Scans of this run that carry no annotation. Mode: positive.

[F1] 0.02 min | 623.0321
269.924 (4) 289.932 (5) 290.915 (4) 331.943 (10) 351.952 (6) 353.946 (4) 393.964 (17) 413.971 (12) 415.966 (11) 455.983 (16) 457.979 (5) 475.989 (19) 477.985 (31) 478.984 (4) 540.004 (83) 541.008 (8) 558.014 (28) 623.032 (100)

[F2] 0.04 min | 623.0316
287.935 (4) 289.931 (6) 331.944 (9) 351.951 (7) 353.947 (4) 393.963 (17) 413.971 (13) 415.966 (11) 455.983 (17) 457.981 (5) 475.989 (18) 477.986 (32) 478.982 (4) 540.004 (87) 541.007 (9) 558.015 (29) 623.031 (100)

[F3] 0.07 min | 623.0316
269.923 (4) 289.931 (6) 331.943 (9) 351.951 (7) 353.948 (4) 373.956 (4) 393.964 (18) 413.970 (12) 415.967 (12) 455.983 (17) 457.981 (6) 475.989 (20) 477.986 (33) 478.984 (4) 540.004 (90) 541.005 (11) 558.015 (30) 623.032 (100)

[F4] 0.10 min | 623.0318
289.930 (5) 331.945 (8) 351.952 (6) 353.947 (5) 393.963 (18) 413.971 (11) 415.966 (12) 455.983 (14) 457.979 (5) 475.989 (17) 477.985 (31) 540.003 (83) 541.007 (9) 558.016 (25) 623.031 (100)

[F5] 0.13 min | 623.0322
289.930 (5) 290.915 (4) 331.945 (10) 351.951 (7) 393.964 (18) 413.970 (10) 415.966 (12) 455.982 (16) 457.979 (5) 475.989 (19) 477.985 (32) 478.983 (4) 540.004 (85) 541.007 (9) 558.015 (27) 623.031 (100)

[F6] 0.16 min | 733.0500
115.007 (6) 130.977 (19) 148.988 (7) 167.001 (7) 223.030 (2) 377.009 (19) 386.014 (4) 397.019 (2) 602.026 (5) 622.027 (40) 623.030 (7) 641.002 (4) 644.011 (100) 645.016 (11) 646.018 (2)

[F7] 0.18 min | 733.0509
115.009 (5) 130.976 (12) 148.988 (10) 167.000 (8) 376.458 (1) 376.692 (2) 377.010 (13) 386.014 (5) 397.018 (2) 602.013 (2) 622.029 (27) 623.035 (5) 640.999 (3) 644.010 (100) 645.015 (10)

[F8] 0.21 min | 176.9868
70.032 (100) 71.016 (4) 98.032 (5) 116.043 (15) 130.071 (14) 131.075 (4) 159.071 (4) 175.097 (5)

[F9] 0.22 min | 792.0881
133.992 (11) 158.943 (27) 170.056 (11) 171.044 (28) 177.004 (13) 191.057 (100) 207.033 (11) 219.066 (39) 226.936 (62) 242.911 (29) 255.964 (12) 317.012 (35) 327.041 (84) 362.918 (13) 365.100 (19) 382.084 (11) 420.878 (11) 455.145 (12)

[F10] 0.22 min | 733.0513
90.946 (2) 115.009 (8) 158.942 (5) 191.057 (11) 207.032 (3) 216.906 (4) 218.902 (2) 219.066 (6) 226.935 (9) 235.039 (2) 242.910 (4) 255.965 (2) 327.041 (10) 352.885 (2) 355.048 (3) 365.097 (5) 644.010 (100) 645.016 (11)

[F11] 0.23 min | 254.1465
70.032 (3) 97.046 (1) 98.031 (12) 122.070 (3) 125.045 (20) 126.048 (1) 154.051 (2) 166.113 (4) 167.096 (37) 168.100 (3) 169.112 (1) 194.110 (13) 195.094 (100) 196.097 (10) 197.108 (2) 220.091 (1) 237.118 (2) 254.147 (11)

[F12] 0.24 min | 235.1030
70.031 (5) 81.013 (3) 82.021 (8) 83.029 (5) 93.014 (5) 110.044 (100) 111.046 (4) 121.013 (4) 137.046 (3) 138.042 (3) 149.047 (4) 154.051 (5) 162.081 (15) 166.040 (6) 190.078 (2) 207.106 (8) 217.091 (8) 235.103 (56)

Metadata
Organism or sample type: Micrococcus sp.
Mass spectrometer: impact HD
Sample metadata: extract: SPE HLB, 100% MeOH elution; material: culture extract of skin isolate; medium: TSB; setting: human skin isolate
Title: Human Skin Microbiome Isolates
